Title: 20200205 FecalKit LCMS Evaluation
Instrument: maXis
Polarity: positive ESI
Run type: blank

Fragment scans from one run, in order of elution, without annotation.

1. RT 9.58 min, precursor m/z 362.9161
77.893;0.32
80.917;0.56
90.943;0.30
101.045;0.34
107.938;0.44
122.040;0.30
150.037;0.30
179.086;0.40
217.024;0.35
300.111;0.33
361.137;1.00
361.190;0.51
361.224;0.40
361.258;0.94

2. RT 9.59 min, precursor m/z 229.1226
95.057;0.13
109.072;0.07
130.062;0.10
133.075;0.13
134.979;0.10
135.093;0.10
147.097;0.11
148.063;0.26
172.063;0.18
189.015;0.11
193.137;0.22
229.123;1.00

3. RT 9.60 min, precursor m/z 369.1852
82.915;0.61
93.002;0.30
123.015;0.76
135.051;0.42
181.065;0.44
185.038;0.31
191.047;0.36
221.087;0.29
237.095;0.40
295.133;0.41
322.123;0.32
350.341;0.31
367.161;1.00
367.194;0.76

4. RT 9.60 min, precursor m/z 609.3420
80.917;0.08
177.067;0.04
197.064;0.07
232.962;0.04
255.108;0.08
316.894;0.05
329.140;0.05
363.200;0.05
409.195;0.06
607.318;0.05
607.356;0.05
607.415;0.11
607.727;0.05
609.340;1.00

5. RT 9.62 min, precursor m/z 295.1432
90.946;0.13
137.033;0.07
158.941;0.10
159.091;0.09
179.048;0.12
195.082;0.13
219.090;0.07
221.086;0.10
226.930;0.14
235.111;0.20
237.093;0.25
251.114;0.06
293.151;0.09
295.141;1.00

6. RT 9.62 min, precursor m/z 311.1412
82.914;0.46
137.033;0.43
138.040;0.44
163.043;0.27
179.047;0.30
181.060;0.31
195.081;0.49
237.088;0.30
242.926;0.30
251.116;0.30
252.112;0.32
309.120;1.00
309.156;0.70
309.192;0.54

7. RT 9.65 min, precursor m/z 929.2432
177.063;0.20
207.017;0.30
281.039;0.16
282.040;0.27
341.009;0.22
349.040;0.17
361.018;0.19
372.091;0.22
561.264;0.18
924.989;0.18
925.870;0.34
926.307;0.17
926.864;0.31
929.229;1.00

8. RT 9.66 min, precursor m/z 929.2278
163.126;0.08
286.999;0.08
300.049;0.10
355.064;0.29
356.058;0.21
357.059;0.17
360.025;0.10
371.096;0.19
373.094;0.12
445.120;0.13
465.241;0.08
925.867;0.13
926.287;0.11
929.230;1.00

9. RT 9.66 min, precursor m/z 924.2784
223.045;0.39
266.990;0.71
281.039;0.30
282.045;0.34
297.071;0.29
299.045;0.35
355.062;1.00
356.070;0.29
357.058;0.46
371.091;0.87
372.102;0.39
373.094;0.30
429.088;0.28
445.119;0.35

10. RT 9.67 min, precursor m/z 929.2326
266.985;0.06
267.982;0.06
341.006;0.06
355.059;0.14
356.060;0.10
357.059;0.07
372.087;0.07
374.100;0.07
429.085;0.07
430.083;0.06
431.089;0.08
445.110;0.07
511.270;0.06
929.233;1.00

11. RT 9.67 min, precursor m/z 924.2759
207.013;0.27
266.982;0.61
281.037;0.47
341.010;0.65
355.062;1.00
356.065;0.43
357.057;0.57
359.011;0.54
371.092;0.99
372.091;0.54
373.092;0.36
429.078;0.64
430.081;0.47
445.112;0.58

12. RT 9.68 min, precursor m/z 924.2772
147.041;0.20
223.044;0.18
266.987;0.31
281.038;0.30
282.035;0.25
355.062;1.00
356.060;0.22
371.092;0.99
372.092;0.20
373.091;0.26
429.082;0.44
430.072;0.19
431.081;0.19
445.113;0.44

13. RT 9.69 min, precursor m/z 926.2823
207.016;0.39
265.003;0.43
266.979;0.43
283.033;0.29
284.995;0.46
355.065;0.30
359.017;0.43
371.093;1.00
372.093;0.37
429.078;0.54
447.408;0.26
809.681;0.30
889.239;0.27
923.718;0.30

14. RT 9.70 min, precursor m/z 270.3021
95.055;0.09
123.091;0.09
124.988;0.20
133.077;0.08
135.060;0.09
148.917;0.10
181.062;0.20
186.208;0.10
209.097;0.09
226.211;0.10
230.119;0.13
251.170;0.08
252.143;0.09
270.300;1.00

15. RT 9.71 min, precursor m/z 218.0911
80.915;0.69
82.912;0.25
90.946;1.00
162.110;0.17
179.086;0.27
218.089;0.70

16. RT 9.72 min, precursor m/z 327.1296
82.983;0.39
90.945;0.40
104.970;0.33
123.087;0.30
153.067;0.29
179.045;0.50
183.043;0.59
197.060;1.00
237.087;0.37
255.105;0.56
267.111;0.29
325.152;0.93
325.337;0.27
327.133;0.99

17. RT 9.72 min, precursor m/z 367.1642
82.912;0.14
123.016;0.44
124.058;0.12
193.062;0.24
194.074;0.15
237.093;0.45
238.137;0.09
241.000;0.10
291.103;0.10
295.109;0.10
365.140;0.46
365.194;0.36
365.255;0.14
367.169;1.00

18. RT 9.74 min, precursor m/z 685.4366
226.934;0.10
237.106;0.09
275.076;0.09
277.093;0.08
282.098;0.09
288.148;0.10
353.182;0.17
409.312;0.09
439.234;0.08
563.912;0.09
595.433;0.08
683.301;0.12
683.542;0.09
685.440;1.00

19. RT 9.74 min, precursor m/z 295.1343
80.915;0.17
90.946;1.00
123.008;0.19
137.037;0.18
179.049;0.30
183.040;0.17
226.929;0.30
227.933;0.22
235.114;0.40
255.282;0.38
277.160;0.17
293.127;0.30
293.160;0.22
293.201;0.27

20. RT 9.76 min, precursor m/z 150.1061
80.917;0.06
82.915;0.04
90.947;0.03
122.072;0.17
135.077;0.03
150.104;1.00

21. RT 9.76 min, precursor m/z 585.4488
123.014;0.34
155.090;0.15
181.065;0.20
216.905;0.19
238.960;0.14
249.096;0.26
309.112;0.19
313.149;0.21
582.317;0.19
583.297;0.38
583.342;0.31
583.380;0.21
583.479;0.19
585.448;1.00

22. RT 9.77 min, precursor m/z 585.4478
132.963;0.08
279.141;0.08
329.159;0.11
339.183;0.07
522.600;0.08
529.384;0.08
553.138;0.06
582.332;0.09
582.468;0.10
583.264;0.08
583.313;0.08
583.425;0.07
583.891;0.07
585.449;1.00

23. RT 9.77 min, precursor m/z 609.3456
137.032;0.03
137.073;0.04
191.088;0.03
203.017;0.05
216.906;0.04
222.021;0.03
251.109;0.05
351.168;0.03
363.123;0.04
571.423;0.04
606.406;0.04
607.316;0.12
607.461;0.05
609.337;1.00

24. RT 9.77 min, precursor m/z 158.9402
90.947;1.00
91.951;0.06
99.048;0.09
102.062;0.17
117.019;0.07
158.938;0.07

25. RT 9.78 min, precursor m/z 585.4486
80.918;0.08
90.948;0.09
191.010;0.06
232.971;0.07
324.142;0.08
339.165;0.07
341.147;0.07
343.158;0.07
415.182;0.09
525.187;0.07
583.252;0.10
583.341;0.07
583.436;0.09
585.450;1.00

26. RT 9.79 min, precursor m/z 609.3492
181.065;0.50
195.072;0.31
197.057;0.29
237.095;0.30
295.143;0.32
303.215;0.28
313.056;0.26
323.162;0.29
335.167;0.30
439.191;0.37
525.313;0.28
563.493;0.29
607.311;1.00
607.381;0.66

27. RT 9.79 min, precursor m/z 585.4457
82.917;0.04
123.013;0.05
181.062;0.07
197.060;0.04
209.059;0.05
281.125;0.06
325.149;0.06
327.131;0.07
517.250;0.04
525.246;0.04
583.238;0.05
583.338;0.09
583.502;0.03
585.450;1.00

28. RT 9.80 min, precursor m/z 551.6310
181.065;0.02
182.071;0.02
197.058;0.02
212.995;0.02
265.089;0.02
298.333;0.16
299.347;0.04
307.144;0.02
363.696;0.02
379.284;0.02
484.858;0.02
493.260;0.03
516.258;0.02
551.632;1.00

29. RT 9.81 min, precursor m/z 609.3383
124.064;0.03
147.894;0.03
179.048;0.05
208.878;0.03
265.093;0.04
270.124;0.03
279.169;0.03
326.156;0.03
385.181;0.03
473.331;0.03
563.286;0.04
606.616;0.04
607.315;0.13
609.337;1.00

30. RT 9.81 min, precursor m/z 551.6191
81.041;0.11
137.032;0.11
184.868;0.09
247.082;0.12
264.112;0.10
267.110;0.11
298.334;1.00
299.338;0.37
379.167;0.13
379.194;0.08
535.317;0.08
549.237;0.13
549.320;0.09
549.433;0.08

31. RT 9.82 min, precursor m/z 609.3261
123.014;1.00
177.070;0.39
191.011;0.41
226.938;0.60
239.065;0.40
293.121;0.48
313.149;0.45
329.145;0.43
352.215;0.39
439.065;0.48
449.135;0.48
568.987;0.59
607.308;0.90
607.510;0.55

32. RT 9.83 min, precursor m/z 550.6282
209.067;0.01
216.920;0.01
275.146;0.01
293.123;0.01
295.137;0.01
296.316;0.01
298.335;0.12
311.918;0.02
351.212;0.01
423.195;0.01
547.388;0.01
548.442;0.02
548.611;0.01
550.629;1.00

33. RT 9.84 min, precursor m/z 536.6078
80.917;0.08
90.948;0.05
123.017;0.05
189.031;0.03
195.082;0.04
221.097;0.05
295.137;0.04
369.157;0.03
417.143;0.03
423.227;0.04
533.351;0.07
534.239;0.03
534.373;0.05
536.610;1.00

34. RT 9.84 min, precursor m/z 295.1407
90.948;0.30
123.016;0.13
163.052;0.09
166.039;0.09
177.066;0.14
179.082;0.28
207.129;0.11
218.150;0.09
237.095;0.42
248.146;0.16
251.108;0.09
293.119;0.18
293.198;0.09
295.142;1.00

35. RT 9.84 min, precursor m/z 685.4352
80.917;0.07
132.961;0.11
177.070;0.07
181.062;0.08
211.075;0.07
345.137;0.07
352.907;0.08
395.113;0.09
397.301;0.07
435.210;0.07
550.980;0.07
683.336;0.14
683.380;0.08
685.436;1.00

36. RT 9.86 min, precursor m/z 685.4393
123.020;0.06
205.026;0.08
209.064;0.05
235.111;0.06
269.123;0.05
285.124;0.06
323.138;0.06
327.105;0.06
329.150;0.06
353.127;0.05
365.152;0.07
411.201;0.05
630.395;0.06
685.439;1.00

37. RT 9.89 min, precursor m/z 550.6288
80.915;0.01
123.016;0.01
192.990;0.01
209.056;0.01
253.084;0.01
281.121;0.01
296.323;0.01
298.335;0.10
299.340;0.03
307.143;0.01
379.138;0.01
483.269;0.01
547.273;0.01
550.627;1.00

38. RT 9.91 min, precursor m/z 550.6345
80.918;0.01
173.040;0.01
209.073;0.01
226.212;0.01
295.112;0.01
298.335;0.10
299.339;0.01
307.139;0.01
347.250;0.01
463.254;0.01
489.293;0.01
547.305;0.01
548.301;0.01
550.626;1.00

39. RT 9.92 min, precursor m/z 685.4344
97.034;0.05
136.987;0.05
158.940;0.06
251.111;0.10
377.183;0.06
381.176;0.07
407.299;0.06
408.305;0.06
424.848;0.06
681.703;0.06
683.305;0.05
683.418;0.07
683.516;0.07
685.439;1.00

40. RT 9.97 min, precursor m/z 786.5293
122.070;1.00
124.061;0.80
125.063;0.15
215.047;0.16
225.891;0.15
398.218;0.16
457.177;0.15
459.223;0.16
465.279;0.15
495.256;0.37
552.330;0.15
663.452;0.34
664.462;0.16
783.652;0.18

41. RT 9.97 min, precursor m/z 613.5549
123.015;0.30
205.033;0.12
211.038;0.12
217.063;0.12
235.111;0.12
237.093;0.28
239.088;0.17
257.030;0.13
311.138;0.14
327.130;0.12
425.181;0.13
610.341;1.00
611.340;0.59
613.550;0.97

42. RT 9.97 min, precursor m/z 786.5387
122.070;0.75
123.072;0.18
124.061;1.00
125.064;0.21
181.063;0.13
197.060;0.15
226.933;0.15
495.267;0.23
607.406;0.22
663.455;0.29
664.469;0.14
783.411;0.13
783.650;0.17
786.550;0.20

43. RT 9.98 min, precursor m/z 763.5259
101.043;1.00
108.065;0.18
194.977;0.15
209.062;0.17
281.146;0.16
305.093;0.19
325.112;0.20
368.162;0.13
405.225;0.15
510.310;0.15
599.228;0.14
602.485;0.17
761.378;0.17
761.420;0.13

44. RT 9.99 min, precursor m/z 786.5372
82.911;0.07
122.070;0.84
123.072;0.12
124.061;1.00
194.070;0.07
439.190;0.13
495.265;0.13
496.269;0.09
537.374;0.07
607.393;0.10
663.452;0.23
664.468;0.15
784.656;0.09
786.528;0.12

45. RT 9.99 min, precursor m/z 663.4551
149.038;0.17
200.223;0.17
261.055;0.26
327.068;0.19
353.175;0.18
383.131;0.21
384.146;0.26
439.198;0.45
440.197;0.55
495.258;0.44
496.271;0.24
551.328;0.72
608.409;0.23
663.460;1.00

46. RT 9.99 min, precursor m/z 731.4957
90.950;0.11
123.014;0.11
201.030;0.13
212.995;0.11
255.065;0.10
327.177;0.15
411.210;0.14
445.361;0.13
607.372;0.10
686.443;0.96
687.445;1.00
688.451;0.46
729.398;0.11
729.630;0.18

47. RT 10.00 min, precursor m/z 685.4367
685.437;1.00

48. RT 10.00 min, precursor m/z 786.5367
122.070;1.00
123.072;0.07
124.061;0.91
125.063;0.06
201.027;0.06
383.128;0.06
425.205;0.07
439.203;0.16
495.267;0.09
496.265;0.06
607.390;0.22
663.460;0.14
664.449;0.18
786.543;0.07

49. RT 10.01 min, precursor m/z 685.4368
685.437;1.00

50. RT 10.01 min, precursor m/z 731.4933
123.014;0.03
137.036;0.03
311.115;0.02
419.189;0.03
686.444;0.40
687.165;0.02
687.442;1.00
688.444;0.23
689.454;0.06
728.658;0.02
729.002;0.02
729.402;0.03
729.599;0.03
731.503;0.05

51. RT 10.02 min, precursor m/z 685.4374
685.438;1.00

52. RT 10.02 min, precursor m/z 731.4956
195.076;0.02
425.197;0.02
551.320;0.02
663.452;0.05
685.442;0.06
686.441;0.49
687.441;1.00
688.442;0.19
689.452;0.03
690.454;0.02
711.129;0.02
729.445;0.02
729.592;0.02
731.490;0.05

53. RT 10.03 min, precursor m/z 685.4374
685.437;1.00

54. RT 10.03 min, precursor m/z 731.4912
132.961;0.03
291.075;0.03
559.467;0.03
607.395;0.02
663.445;0.03
685.434;0.03
686.440;0.46
687.444;1.00
688.444;0.22
689.442;0.05
729.377;0.04
729.562;0.03
729.633;0.04
731.495;0.04

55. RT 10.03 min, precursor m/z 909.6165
124.061;0.51
125.065;0.03
189.092;0.04
245.079;0.06
247.151;1.00
248.153;0.18
249.153;0.03
250.166;0.03
251.107;0.06
343.075;0.03
685.448;0.10
888.166;0.03
906.649;0.04
907.831;0.04

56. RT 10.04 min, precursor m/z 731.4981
123.014;0.05
137.032;0.04
158.942;0.04
181.061;0.03
295.141;0.04
665.485;0.04
686.442;0.43
687.444;1.00
688.445;0.16
689.450;0.03
728.365;0.04
729.369;0.03
729.633;0.05
731.490;0.10

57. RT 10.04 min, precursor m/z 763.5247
101.042;1.00
102.101;0.08
115.940;0.08
194.974;0.10
202.044;0.08
205.037;0.09
224.974;0.09
226.934;0.09
231.040;0.09
281.086;0.10
362.911;0.09
389.164;0.08
760.571;0.08
761.388;0.12

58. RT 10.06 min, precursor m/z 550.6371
83.031;0.10
139.013;0.10
181.065;0.09
214.897;0.07
237.060;0.09
237.090;0.07
259.110;0.07
296.324;0.07
298.335;1.00
299.340;0.27
383.137;0.09
415.191;0.09
490.445;0.08
520.795;0.08

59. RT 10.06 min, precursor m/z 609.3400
123.014;0.05
193.103;0.06
237.099;0.04
239.111;0.05
303.029;0.04
335.166;0.05
383.198;0.05
423.235;0.05
606.292;0.04
606.330;0.05
607.241;0.04
607.317;0.11
607.429;0.07
609.342;1.00

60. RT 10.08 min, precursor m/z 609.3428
170.941;0.04
207.044;0.07
281.053;0.04
309.154;0.05
339.108;0.04
369.146;0.05
371.156;0.04
423.200;0.07
473.305;0.04
537.267;0.05
606.320;0.04
607.323;0.11
607.384;0.07
609.337;1.00

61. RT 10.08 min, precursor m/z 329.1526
123.016;0.84
183.045;0.84
197.061;1.00
239.060;0.47
251.114;0.35
255.119;0.55
256.119;0.34
269.116;0.59
284.886;0.37
287.133;0.36
327.105;0.37
327.131;0.77
327.174;0.93
327.333;0.64

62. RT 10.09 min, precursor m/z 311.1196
123.014;0.13
135.093;0.11
149.112;0.19
153.029;0.13
181.066;0.34
207.084;0.16
237.088;0.18
252.222;0.14
253.126;0.25
268.280;0.11
270.271;0.13
293.277;0.20
309.120;1.00
309.199;0.12

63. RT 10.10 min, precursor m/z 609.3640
123.022;0.46
158.938;0.68
163.057;0.55
179.045;0.55
183.056;0.44
188.924;0.43
217.065;0.45
269.118;0.49
283.247;0.42
319.157;0.45
493.228;0.49
606.415;0.45
607.324;1.00
607.378;0.52

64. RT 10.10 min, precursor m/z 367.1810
90.947;0.52
123.014;0.42
164.097;0.25
169.025;0.18
179.049;0.26
205.027;0.26
209.058;0.20
293.125;0.22
295.159;0.20
309.161;0.23
325.155;0.19
365.023;0.27
365.135;0.38
365.179;1.00

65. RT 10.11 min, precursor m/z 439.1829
124.022;0.28
169.058;0.27
197.062;0.28
209.059;0.45
237.090;0.29
245.036;0.25
255.107;0.28
291.142;0.32
354.960;0.25
369.175;0.35
371.156;0.27
399.195;0.27
405.162;0.27
437.210;1.00

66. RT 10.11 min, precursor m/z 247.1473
80.918;0.04
83.027;0.02
124.061;1.00
125.065;0.11
126.938;0.01
148.064;0.07
162.973;0.01
165.088;0.01
189.094;0.04
206.124;0.02
230.126;0.03

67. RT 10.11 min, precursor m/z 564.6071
80.915;0.09
181.065;0.06
208.054;0.07
226.936;0.09
237.093;0.06
251.114;0.07
255.105;0.06
312.315;0.12
313.313;0.07
321.114;0.06
362.915;0.06
561.396;0.08
562.301;0.05
564.603;1.00

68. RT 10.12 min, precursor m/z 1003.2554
170.947;0.13
225.024;0.14
251.112;0.20
266.988;0.18
282.042;0.12
342.005;0.17
343.009;0.14
345.153;0.16
371.095;0.34
445.112;0.12
447.105;0.12
962.968;0.13
999.861;0.19
1003.247;1.00

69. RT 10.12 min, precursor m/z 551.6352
181.062;0.04
223.072;0.02
259.117;0.02
277.138;0.02
296.319;0.03
298.333;0.14
299.332;0.05
311.128;0.02
397.057;0.03
448.386;0.02
511.291;0.03
549.246;0.02
549.292;0.02
551.630;1.00

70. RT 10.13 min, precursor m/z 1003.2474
299.045;0.16
300.054;0.11
303.142;0.11
321.122;0.12
342.009;0.18
355.061;0.16
356.060;0.16
371.087;0.25
372.092;0.18
373.082;0.19
504.106;0.15
999.281;0.15
1000.280;0.16
1003.253;1.00

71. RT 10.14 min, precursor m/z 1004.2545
225.028;0.13
281.040;0.18
282.040;0.14
299.048;0.14
337.153;0.16
341.003;0.23
355.059;0.20
356.059;0.13
371.094;0.17
373.067;0.14
430.076;0.14
431.078;0.21
999.538;0.13
1004.258;1.00

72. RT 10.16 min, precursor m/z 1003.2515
181.065;0.23
221.077;0.16
226.932;0.24
279.108;0.24
339.138;0.18
351.221;0.17
355.058;0.22
371.093;0.30
372.098;0.26
429.098;0.17
445.120;0.22
446.122;0.17
999.524;0.16
1003.244;1.00

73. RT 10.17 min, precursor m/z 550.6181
80.918;0.01
169.031;0.01
207.123;0.01
219.081;0.02
296.322;0.02
298.336;0.11
299.339;0.01
329.155;0.01
365.145;0.01
447.241;0.01
483.249;0.01
547.368;0.01
548.340;0.02
550.626;1.00

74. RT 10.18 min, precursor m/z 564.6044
123.012;0.04
177.067;0.03
209.059;0.05
233.102;0.03
238.109;0.03
293.120;0.03
311.118;0.03
312.320;0.08
319.138;0.03
325.181;0.03
361.060;0.03
400.075;0.04
561.356;0.05
564.606;1.00

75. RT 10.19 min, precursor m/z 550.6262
78.944;0.01
123.015;0.01
190.046;0.01
191.051;0.01
205.066;0.01
216.907;0.02
269.126;0.01
296.321;0.01
298.335;0.11
317.246;0.01
325.085;0.01
385.203;0.01
548.335;0.02
550.627;1.00

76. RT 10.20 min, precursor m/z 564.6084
80.916;0.05
123.014;0.07
211.076;0.04
221.097;0.05
226.937;0.05
311.132;0.04
312.318;0.06
313.317;0.05
322.130;0.03
403.311;0.03
441.540;0.05
505.320;0.03
561.420;0.04
564.608;1.00

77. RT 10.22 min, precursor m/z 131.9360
87.066;0.03
90.012;0.04
98.923;0.03
103.929;0.12
121.940;1.00
122.049;0.01
130.129;0.04
131.936;0.55

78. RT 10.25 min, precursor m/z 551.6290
90.946;0.04
181.067;0.05
209.059;0.05
211.076;0.03
216.903;0.04
237.086;0.03
239.109;0.03
279.147;0.03
283.137;0.03
296.319;0.04
298.337;0.22
423.190;0.04
548.525;0.03
551.629;1.00

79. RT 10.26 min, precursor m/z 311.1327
95.051;0.08
107.939;0.15
123.015;0.19
137.031;0.09
175.009;0.09
179.047;0.10
181.062;0.41
193.063;0.15
209.071;0.09
251.114;0.10
293.277;0.09
309.124;0.47
309.156;0.27
311.132;1.00

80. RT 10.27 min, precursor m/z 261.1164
82.912;0.02
83.053;0.02
104.961;0.02
121.946;0.02
132.961;0.02
133.945;0.02
145.002;0.02
161.073;0.02
162.977;0.02
165.030;0.02
189.108;0.02
203.012;0.02
259.100;0.02
261.115;1.00

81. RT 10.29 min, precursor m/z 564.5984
80.918;0.06
123.015;0.06
179.082;0.03
209.058;0.04
261.133;0.04
295.134;0.04
307.178;0.03
311.131;0.03
312.318;0.04
495.226;0.03
495.441;0.04
522.607;0.03
561.307;0.04
564.605;1.00

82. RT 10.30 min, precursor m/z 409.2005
90.945;0.26
123.013;0.21
137.034;0.24
181.064;0.38
211.075;0.19
237.092;0.21
237.128;0.21
279.136;0.16
292.154;0.20
334.157;0.16
343.218;0.16
347.201;0.18
407.190;0.94
407.236;1.00

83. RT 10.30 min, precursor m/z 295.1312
90.947;1.00
123.008;0.13
158.942;0.29
160.993;0.19
179.090;0.16
195.080;0.21
205.137;0.13
223.072;0.18
226.933;0.39
235.118;0.17
237.097;0.45
293.121;0.23
293.162;0.20
295.135;0.94

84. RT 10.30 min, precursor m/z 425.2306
90.948;0.76
95.054;0.36
123.014;0.42
137.033;0.51
175.020;0.36
205.024;0.38
209.057;0.42
237.093;0.62
261.104;0.38
309.142;0.36
363.164;0.40
423.158;0.65
423.188;1.00
423.226;0.95

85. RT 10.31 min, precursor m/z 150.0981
80.915;0.14
82.914;0.19
108.047;0.12
122.073;1.00
132.940;0.11
134.090;0.08
136.081;0.12

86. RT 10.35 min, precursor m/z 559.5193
138.063;0.11
158.941;0.10
191.041;0.10
203.012;0.13
211.067;0.14
225.059;0.17
255.107;0.10
263.109;0.16
291.017;0.14
387.256;0.14
420.884;0.13
557.275;0.37
557.492;0.12
559.520;1.00

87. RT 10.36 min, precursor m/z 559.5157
90.944;0.11
158.935;0.06
196.153;0.06
211.078;0.07
223.045;0.06
251.117;0.07
313.184;0.07
409.231;0.07
443.007;0.07
521.367;0.06
557.211;0.08
557.274;0.10
557.297;0.11
559.515;1.00

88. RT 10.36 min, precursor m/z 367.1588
123.018;0.23
137.031;0.16
181.064;0.21
184.960;0.14
193.064;0.21
197.058;0.22
233.022;0.16
237.095;0.14
241.022;0.16
295.142;0.25
307.142;0.15
309.118;0.16
365.183;0.46
367.164;1.00

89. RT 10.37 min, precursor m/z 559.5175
80.915;0.05
90.944;0.05
123.016;0.07
223.094;0.05
226.937;0.13
295.149;0.05
307.172;0.06
312.150;0.07
351.166;0.06
427.222;0.06
557.297;0.21
557.338;0.07
557.400;0.06
559.513;1.00

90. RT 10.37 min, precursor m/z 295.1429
90.946;0.33
121.078;0.08
123.014;0.12
158.941;0.48
163.050;0.13
177.078;0.08
179.047;0.13
195.082;0.16
221.098;0.10
226.935;0.14
237.096;0.33
293.124;0.19
293.157;0.19
295.145;1.00

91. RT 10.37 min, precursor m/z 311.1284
90.947;0.20
107.938;0.21
121.034;0.19
123.017;0.90
140.143;0.20
169.030;0.18
181.064;0.26
183.044;0.19
191.049;0.23
209.059;0.19
209.101;0.22
237.097;0.22
268.284;0.35
309.120;1.00
